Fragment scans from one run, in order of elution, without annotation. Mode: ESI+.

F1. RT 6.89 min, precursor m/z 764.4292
M/Z                RelativeIntensity
-------------------------------------
758.566            999
184.073            477
185.075            75
186.077            63
579.531            36

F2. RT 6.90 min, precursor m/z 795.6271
M/Z                RelativeIntensity
-------------------------------------
184.073            999
185.076            103
793.048            39

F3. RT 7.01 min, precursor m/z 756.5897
M/Z                RelativeIntensity
-------------------------------------
745.608            999
756.585            732
184.073            487
604.534            289
745.537            37
603.533            21

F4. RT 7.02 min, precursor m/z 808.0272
M/Z                RelativeIntensity
-------------------------------------
798.596            999
184.072            294
786.594            287
787.599            229
788.599            83
749.506            31
625.513            30

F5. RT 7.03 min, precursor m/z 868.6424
M/Z                RelativeIntensity
-------------------------------------
820.616            999
810.593            223
184.072            198
808.580            54
811.596            49
786.593            43
787.597            42
798.595            41
868.653            39
812.598            28

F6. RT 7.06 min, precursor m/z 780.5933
M/Z                RelativeIntensity
-------------------------------------
780.587            999
184.073            278
547.469            163
285.242            62
582.507            58
337.273            54
639.544            12
311.257            11
758.567            9
283.227            8
339.286            8
565.481            7
526.327            7

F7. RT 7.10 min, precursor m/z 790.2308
M/Z                RelativeIntensity
-------------------------------------
768.572            999
627.532            889
184.073            505
185.076            160
186.077            144
341.304            81
187.081            29

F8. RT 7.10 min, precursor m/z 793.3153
M/Z                RelativeIntensity
-------------------------------------
790.608            999
789.605            322
184.072            189
652.534            103
768.573            102
627.532            57
185.075            49
186.077            39
786.592            23

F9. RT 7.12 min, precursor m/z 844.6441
M/Z                RelativeIntensity
-------------------------------------
836.612            999
786.597            860
184.073            346
844.642            229

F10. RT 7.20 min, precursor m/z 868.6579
M/Z                RelativeIntensity
-------------------------------------
774.597            999
810.595            274
184.073            219
868.649            59

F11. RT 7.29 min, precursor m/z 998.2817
M/Z                RelativeIntensity
-------------------------------------
818.603            999
998.284            906
371.100            191
355.069            158
429.087            133
445.117            117
759.633            103
963.246            92
184.072            70
760.581            68
503.106            65
299.061            53
359.027            49
759.551            37

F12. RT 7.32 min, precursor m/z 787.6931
M/Z                RelativeIntensity
-------------------------------------
184.073            999
185.076            322
785.080            124
776.568            58
125.000            36
184.960            22

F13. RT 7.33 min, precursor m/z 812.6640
M/Z                RelativeIntensity
-------------------------------------
184.073            999
810.009            149
185.072            48
184.960            44
125.000            42
524.368            39
787.599            33

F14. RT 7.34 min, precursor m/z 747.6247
M/Z                RelativeIntensity
-------------------------------------
184.073            999
185.076            79

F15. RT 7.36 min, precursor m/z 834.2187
M/Z                RelativeIntensity
-------------------------------------
800.612            999
834.216            367
184.073            236
796.615            161
371.100            130
775.520            123
651.528            97
355.069            96
445.118            75
429.088            45
299.061            28
359.028            28

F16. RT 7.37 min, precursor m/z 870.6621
M/Z                RelativeIntensity
-------------------------------------
836.612            999
812.612            305
184.073            231

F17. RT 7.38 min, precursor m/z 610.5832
M/Z                RelativeIntensity
-------------------------------------
575.493            999
59.063             944
610.575            440
313.271            415
369.350            194
315.282            172
283.258            170
339.305            45
337.272            45
314.273            43
314.288            43
133.102            28

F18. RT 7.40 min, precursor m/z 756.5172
M/Z                RelativeIntensity
-------------------------------------
752.556            999
361.273            425
392.292            226
738.622            220
611.537            171
576.570            104
264.268            65
184.073            55
615.558            48
307.299            34
294.315            33
558.560            29
734.546            27
484.282            27

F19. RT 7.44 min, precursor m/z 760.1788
M/Z                RelativeIntensity
-------------------------------------
184.073            999
728.556            183
185.076            87
337.274            69
392.292            31
587.537            27

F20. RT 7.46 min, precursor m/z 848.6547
M/Z                RelativeIntensity
-------------------------------------
184.073            999
811.664            687
848.645            283
793.656            43
125.000            26
790.614            21

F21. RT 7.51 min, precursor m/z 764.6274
M/Z                RelativeIntensity
-------------------------------------
746.599            999
184.073            684
605.548            422
185.076            132
549.486            84
186.077            46
762.160            24

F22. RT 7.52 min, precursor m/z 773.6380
M/Z                RelativeIntensity
-------------------------------------
764.605            999
184.073            639
746.599            147
185.076            79
605.546            44

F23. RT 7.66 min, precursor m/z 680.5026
M/Z                RelativeIntensity
-------------------------------------
663.450            999
607.389            282
551.327            199
495.264            163
575.502            37
439.201            31

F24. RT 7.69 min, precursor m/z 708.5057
M/Z                RelativeIntensity
-------------------------------------
663.450            999
607.388            436
495.264            397
551.325            340
708.508            295
615.493            271
577.506            152
575.499            134
439.203            100
612.541            33
612.176            27
383.139            25

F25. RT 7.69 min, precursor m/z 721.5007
M/Z                RelativeIntensity
-------------------------------------
721.502            999
663.449            518
607.388            216
708.504            202
551.325            191
495.263            169
615.492            120
59.062             98
580.534            67
577.508            59
575.502            54
439.199            39
184.071            13
612.181            12

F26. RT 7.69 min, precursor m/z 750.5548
M/Z                RelativeIntensity
-------------------------------------
721.503            999
663.451            368
750.555            274
607.388            145
708.504            120
551.328            107
495.264            98
615.492            93
580.534            85
88.112             46
577.508            34
575.502            31
439.202            20

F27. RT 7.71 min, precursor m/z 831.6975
M/Z                RelativeIntensity
-------------------------------------
814.628            999
831.689            318
184.073            311
773.643            53

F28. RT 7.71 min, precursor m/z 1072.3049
M/Z                RelativeIntensity
-------------------------------------
1072.302           999
814.627            401
831.691            376
371.100            156
355.068            134
445.118            112
429.087            94
1037.267           76
773.644            70
184.072            56
503.105            42
299.060            33
359.027            27
519.137            20

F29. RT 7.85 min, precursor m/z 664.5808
M/Z                RelativeIntensity
-------------------------------------
149.023            999
167.033            121
391.283            117
664.580            111
279.159            60
191.069            42
209.079            40
608.393            22

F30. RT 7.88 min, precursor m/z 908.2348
M/Z                RelativeIntensity
-------------------------------------
810.619            999
908.233            362
751.576            136
792.667            99
371.100            90
355.067            78
627.583            60
445.117            58
184.073            49
630.613            42
808.580            37
799.666            32
429.085            32
299.060            21

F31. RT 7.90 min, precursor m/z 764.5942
M/Z                RelativeIntensity
-------------------------------------
764.601            999
413.264            310
184.072            298
185.076            70
579.530            45
186.077            37
301.141            33
264.268            17
216.978            13
762.170            13
705.488            10
411.936            8

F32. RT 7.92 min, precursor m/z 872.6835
M/Z                RelativeIntensity
-------------------------------------
813.680            999
184.073            913
814.682            882
795.671            60
185.076            21

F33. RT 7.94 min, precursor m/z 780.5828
M/Z                RelativeIntensity
-------------------------------------
780.583            999
551.502            932
313.273            543
361.272            205
586.537            199
420.323            142
639.567            88
569.516            49
184.072            34
341.307            33
484.275            33
762.582            23
285.243            22
597.483            21

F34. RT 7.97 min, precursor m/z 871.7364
M/Z                RelativeIntensity
-------------------------------------
835.662            999
813.680            746
776.589            291
652.596            173
184.073            155
871.730            115

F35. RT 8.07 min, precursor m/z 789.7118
M/Z                RelativeIntensity
-------------------------------------
184.073            999
603.532            834
339.289            661
638.569            311
185.076            198
186.077            58
621.541            56
771.661            29

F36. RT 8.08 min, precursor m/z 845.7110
M/Z                RelativeIntensity
-------------------------------------
827.695            999
787.662            280
184.073            273
789.669            181
845.711            45
787.600            39

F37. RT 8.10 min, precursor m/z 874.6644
M/Z                RelativeIntensity
-------------------------------------
874.663            999
850.663            445
872.642            416
814.681            308
184.073            209
813.572            78
872.726            52
787.662            37
816.691            32
816.641            29
848.643            23
813.675            19
689.587            13
815.581            10

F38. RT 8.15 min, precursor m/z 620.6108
M/Z                RelativeIntensity
-------------------------------------
602.584            999
262.252            558
584.572            92
280.263            71
236.235            48
264.267            47
250.252            41
572.577            25

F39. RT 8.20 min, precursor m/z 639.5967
M/Z                RelativeIntensity
-------------------------------------
604.536            999
340.292            167
339.288            160
603.531            92
475.412            59
548.499            45
419.350            45
342.307            29
603.584            28
622.545            28
341.304            24

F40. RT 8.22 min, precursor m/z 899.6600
M/Z                RelativeIntensity
-------------------------------------
820.653            999
899.658            913
604.535            238
666.616            165
628.600            164
840.593            84
762.594            80
648.624            66
646.610            53
184.073            51
639.567            49
631.552            39
761.609            29
716.596            21

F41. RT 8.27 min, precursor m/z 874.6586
M/Z                RelativeIntensity
-------------------------------------
827.694            999
874.664            802
184.073            239
816.643            54

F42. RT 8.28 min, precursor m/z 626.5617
M/Z                RelativeIntensity
-------------------------------------
591.530            999
553.455            709
339.288            358
626.567            355
449.335            320
327.288            248
553.376            89
531.400            44
149.047            35

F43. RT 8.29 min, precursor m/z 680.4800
M/Z                RelativeIntensity
-------------------------------------
591.533            999
553.455            583
629.548            510
339.291            366
664.582            274
327.291            248
626.564            159
609.534            135
646.614            127
367.316            123
663.447            112
647.541            93
337.272            92
365.306            87

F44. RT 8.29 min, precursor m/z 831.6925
M/Z                RelativeIntensity
-------------------------------------
823.662            999
764.589            272
640.597            155
831.686            65

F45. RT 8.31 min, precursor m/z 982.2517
M/Z                RelativeIntensity
-------------------------------------
876.680            999
982.253            477
898.662            393
850.664            150
371.101            103
839.587            73
355.069            66
445.117            59
184.074            41
823.659            39
429.085            34
866.658            34
299.061            21

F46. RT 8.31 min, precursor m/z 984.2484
M/Z                RelativeIntensity
-------------------------------------
876.679            999
982.252            846
984.252            770
898.657            424
371.099            261
355.069            212
445.118            152
850.665            120
429.086            100
839.588            80
359.028            66
373.097            59
299.061            53
823.665            43

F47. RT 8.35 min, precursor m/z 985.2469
M/Z                RelativeIntensity
-------------------------------------
985.249            999
628.548            309
411.344            123
439.376            81
383.314            73
467.408            72
371.099            65
372.101            65
593.539            60
373.097            60
355.284            52
355.069            45
447.116            43
446.119            42

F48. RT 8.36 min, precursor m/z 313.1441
M/Z                RelativeIntensity
-------------------------------------
149.023            999
91.056             444
205.086            206
59.060             121
171.217            103
137.097            92
121.022            86
179.120            35

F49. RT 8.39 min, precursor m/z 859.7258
M/Z                RelativeIntensity
-------------------------------------
801.679            999
475.413            957
419.350            689
548.502            562
859.720            369
184.072            304
413.266            164
531.474            118
149.059            110
796.691            74
824.680            58
167.071            49
814.703            46
758.565            38

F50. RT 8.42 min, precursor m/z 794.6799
M/Z                RelativeIntensity
-------------------------------------
780.548            999
579.532            838
794.681            747
614.568            198
341.304            191
313.273            160
184.073            142
721.476            108
264.267            106
597.485            94
550.628            90
780.649            72
614.615            47
529.457            41

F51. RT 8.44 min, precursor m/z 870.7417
M/Z                RelativeIntensity
-------------------------------------
842.658            999
826.663            527
870.743            207
184.072            143
794.682            64
812.605            44
784.578            42
794.592            31
780.552            29

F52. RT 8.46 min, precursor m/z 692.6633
M/Z                RelativeIntensity
-------------------------------------
149.022            999
391.283            803
478.385            612
692.669            372
279.158            271
167.033            266
191.070            217
59.063             206
209.081            189
59.071             36
369.359            28
149.044            21
163.038            20

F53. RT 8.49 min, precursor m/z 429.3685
M/Z                RelativeIntensity
-------------------------------------
149.023            999
429.373            692
165.090            236
191.071            43
149.114            38

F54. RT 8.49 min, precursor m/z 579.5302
M/Z                RelativeIntensity
-------------------------------------
429.367            999
579.530            892
149.024            619
165.090            458
205.118            252
163.111            129
137.128            118
69.078             84
175.117            33
167.033            33

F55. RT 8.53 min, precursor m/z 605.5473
M/Z                RelativeIntensity
-------------------------------------
605.546            999
264.269            766
236.237            287
282.282            101
252.270            82
254.244            69
250.255            59
265.270            57
586.603            52
586.577            46
163.146            46
265.252            39
224.235            36
237.236            30

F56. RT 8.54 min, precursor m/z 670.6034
M/Z                RelativeIntensity
-------------------------------------
644.592            999
670.609            770
630.617            299
631.559            258
605.548            251
604.597            240
666.636            164
264.267            157
339.288            123
666.603            120
367.320            114
605.600            112
648.634            38
311.295            37

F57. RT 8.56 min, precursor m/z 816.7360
M/Z                RelativeIntensity
-------------------------------------
184.073            999
185.076            134
798.687            46
814.082            40

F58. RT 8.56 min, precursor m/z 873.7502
M/Z                RelativeIntensity
-------------------------------------
837.679            999
778.605            363
654.613            210
815.695            124
816.698            50
184.073            28
873.747            26

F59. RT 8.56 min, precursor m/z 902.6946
M/Z                RelativeIntensity
-------------------------------------
837.678            999
902.696            722
815.695            422
778.605            346
184.073            179
654.614            177
873.743            57
816.699            51
873.650            50

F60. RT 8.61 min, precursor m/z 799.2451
M/Z                RelativeIntensity
-------------------------------------
799.243            999
184.073            171
59.063             86
391.282            38
392.286            34
782.561            18
760.578            15
149.023            12
781.653            9
759.572            6

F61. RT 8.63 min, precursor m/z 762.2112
M/Z                RelativeIntensity
-------------------------------------
644.629            999
762.212            840
618.614            787
278.284            581
184.073            457
662.638            220
636.626            206
264.268            94
296.293            88
626.618            84
600.607            79
266.284            51
662.539            45
301.058            45

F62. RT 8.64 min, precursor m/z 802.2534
M/Z                RelativeIntensity
-------------------------------------
184.073            999
762.595            738
762.215            420
644.630            220
618.616            178
185.076            82
802.243            65
662.640            63
278.282            61
636.623            40
626.619            24

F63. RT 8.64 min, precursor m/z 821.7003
M/Z                RelativeIntensity
-------------------------------------
802.681            999
821.702            250
184.073            229
762.596            157
801.678            79
762.214            56
644.629            35
185.076            27
618.614            27

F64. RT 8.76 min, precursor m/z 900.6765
M/Z                RelativeIntensity
-------------------------------------
900.679            999
703.560            459
841.603            147
717.610            29
695.630            10

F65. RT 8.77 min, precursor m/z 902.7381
M/Z                RelativeIntensity
-------------------------------------
900.678            999
629.474            270
841.603            190
605.475            163
575.500            162
184.072            131
703.559            69
815.695            61
885.714            58
843.610            51
293.210            50
717.610            36
867.704            32
603.458            30

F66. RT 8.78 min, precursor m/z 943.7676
M/Z                RelativeIntensity
-------------------------------------
902.697            999
943.766            626
629.474            130
900.676            77
605.474            71
575.501            65
843.614            34
815.699            32
184.073            30
885.717            27

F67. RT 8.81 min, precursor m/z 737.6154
M/Z                RelativeIntensity
-------------------------------------
369.351            999
737.615            900
59.063             212
698.605            200
658.609            132
618.612            87
370.355            76
679.565            55
663.562            48
371.359            42
696.585            32
645.565            30
293.212            29
311.221            29

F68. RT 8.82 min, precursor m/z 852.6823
M/Z                RelativeIntensity
-------------------------------------
852.682            999
837.677            853
829.710            229
778.603            199
184.073            123
654.611            113
815.693            102

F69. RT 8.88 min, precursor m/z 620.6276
M/Z                RelativeIntensity
-------------------------------------
620.631            999
602.624            412
266.280            325
369.350            304
354.374            159
230.247            154
149.134            88
135.114            85
147.115            58
287.273            49
284.291            39
133.099            39
230.259            32
230.266            24

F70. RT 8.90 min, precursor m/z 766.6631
M/Z                RelativeIntensity
-------------------------------------
701.544            999
687.551            612
766.663            188
620.632            129
644.634            103
333.203            102
662.632            68
662.539            59
88.113             47
602.622            36
184.072            34
687.638            27
369.351            24
262.253            22

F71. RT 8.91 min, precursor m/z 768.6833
M/Z                RelativeIntensity
-------------------------------------
701.545            999
687.550            766
766.666            469
768.679            322
766.570            311
184.073            175
644.629            135
620.625            128
333.202            98
662.626            58
662.659            54
662.540            49
88.112             49
119.027            39

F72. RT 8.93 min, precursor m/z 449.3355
M/Z                RelativeIntensity
-------------------------------------
59.062             999
413.266            977
149.022            418
279.092            293
391.285            184
219.055            161
195.012            137
449.339            126
301.146            96
195.052            90
219.088            88
436.331            77
177.044            67
167.035            59

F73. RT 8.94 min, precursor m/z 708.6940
M/Z                RelativeIntensity
-------------------------------------
708.693            999
672.624            972
59.063             198
411.346            82
682.594            79
409.330            59
632.631            51
435.344            48
575.500            41
383.315            25

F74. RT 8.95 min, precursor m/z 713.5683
M/Z                RelativeIntensity
-------------------------------------
708.691            999
672.622            678
713.566            201
708.606            169
411.345            111
409.329            80
575.497            78
435.344            72
632.629            58
682.596            55
491.405            38
463.374            35
547.465            32
519.438            27

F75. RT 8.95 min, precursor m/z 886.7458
M/Z                RelativeIntensity
-------------------------------------
801.679            999
708.693            527
851.707            424
672.622            389
886.736            370
184.072            346
713.562            209
708.607            150
575.500            84
682.593            52
411.343            37
435.346            36
547.470            27
549.483            25

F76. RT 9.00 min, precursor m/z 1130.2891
M/Z                RelativeIntensity
-------------------------------------
904.719            999
1130.292           782
854.696            450
631.490            176
813.681            170
605.473            125
371.100            122
577.516            94
184.073            87
445.120            79
355.069            52
429.088            47
810.599            47
887.726            34

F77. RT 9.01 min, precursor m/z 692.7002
M/Z                RelativeIntensity
-------------------------------------
646.647            999
278.282            592
608.631            402
664.656            379
268.300            165
264.268            118
515.418            108
329.218            107
628.635            106
59.063             103
296.293            100
590.617            99
692.699            96
515.398            66

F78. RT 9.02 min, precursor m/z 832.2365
M/Z                RelativeIntensity
-------------------------------------
832.236            999
355.070            181
782.566            105
299.061            45
739.583            39
503.106            30
429.087            27
239.094            21
646.646            20
415.035            18
184.072            16
577.125            14
359.027            14
281.051            10

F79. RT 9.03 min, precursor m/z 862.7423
M/Z                RelativeIntensity
-------------------------------------
827.707            999
832.236            734
862.741            683
860.727            519
549.484            265
573.485            149
571.469            145
563.463            117
599.501            111
547.467            99
825.694            83
545.453            83
261.220            81
809.698            76

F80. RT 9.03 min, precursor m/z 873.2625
M/Z                RelativeIntensity
-------------------------------------
873.262            999
827.707            465
862.737            340
832.236            127
549.485            121
59.063             109
860.726            100
786.596            92
571.469            67
599.499            56
573.484            46
809.700            45
863.266            43
861.262            39

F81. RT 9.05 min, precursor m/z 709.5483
M/Z                RelativeIntensity
-------------------------------------
634.645            999
709.548            423
266.283            253
616.637            249
646.645            93
368.386            91
59.063             68
284.293            47
664.658            37
632.629            35
278.284            28
341.207            26
268.300            26
492.400            23

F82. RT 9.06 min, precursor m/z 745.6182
M/Z                RelativeIntensity
-------------------------------------
734.625            999
634.645            631
709.545            481
745.616            247
709.696            231
616.635            165
439.375            161
437.360            149
435.344            120
601.515            98
646.649            92
517.425            91
709.612            80
461.358            78

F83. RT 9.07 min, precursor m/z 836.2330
M/Z                RelativeIntensity
-------------------------------------
836.234            999
751.761            816
734.624            266
751.558            162
709.550            139
634.647            135
646.645            118
745.618            107
357.067            90
710.381            89
751.656            69
664.654            51
616.637            46
184.072            46

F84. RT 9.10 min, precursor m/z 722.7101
M/Z                RelativeIntensity
-------------------------------------
467.408            999
684.611            789
439.377            559
647.457            230
722.710            221
652.659            213
634.644            166
495.440            97
411.344            72
59.063             68
183.172            32
425.360            21

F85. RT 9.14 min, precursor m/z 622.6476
M/Z                RelativeIntensity
-------------------------------------
622.643            999
449.335            402
321.270            269
604.645            175
325.311            85
268.298            78
282.309            27
231.245            24

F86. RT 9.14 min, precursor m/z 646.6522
M/Z                RelativeIntensity
-------------------------------------
369.347            999
646.647            584
622.646            555
264.267            198
370.352            187
268.297            153
367.334            130
604.634            116
622.570            84
321.275            77
354.372            73
277.215            63
325.306            60
243.214            59

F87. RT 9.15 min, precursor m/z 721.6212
M/Z                RelativeIntensity
-------------------------------------
689.565            999
685.612            318
685.547            192
468.410            160
721.618            85
440.378            80
439.374            66
467.405            66
646.644            61
496.442            55
412.350            46
369.348            43
622.644            34
59.063             34

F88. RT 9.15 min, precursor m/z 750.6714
M/Z                RelativeIntensity
-------------------------------------
689.564            999
685.609            310
685.551            186
468.412            151
721.613            97
440.378            76
709.373            73
467.405            69
646.647            57
88.113             57
369.348            50
439.373            47
496.439            36
411.345            33

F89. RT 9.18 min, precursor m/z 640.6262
M/Z                RelativeIntensity
-------------------------------------
640.625            999
478.386            197
383.330            105
638.584            27
189.134            11
57.072             10
179.179            9
263.269            9
135.118            8
69.073             7
638.549            7
123.119            6
71.087             5
383.355            5

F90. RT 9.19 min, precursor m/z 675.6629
M/Z                RelativeIntensity
-------------------------------------
640.625            999
360.352            183
675.662            121
369.350            55
671.573            45

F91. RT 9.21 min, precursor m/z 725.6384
M/Z                RelativeIntensity
-------------------------------------
723.634            999
711.565            819
725.638            411
711.628            225
59.062             166
494.427            52
723.714            41
522.459            41
710.626            34
412.349            28
466.396            27
493.421            25
468.411            22
723.536            22

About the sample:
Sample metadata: run type: pooled QC
Title: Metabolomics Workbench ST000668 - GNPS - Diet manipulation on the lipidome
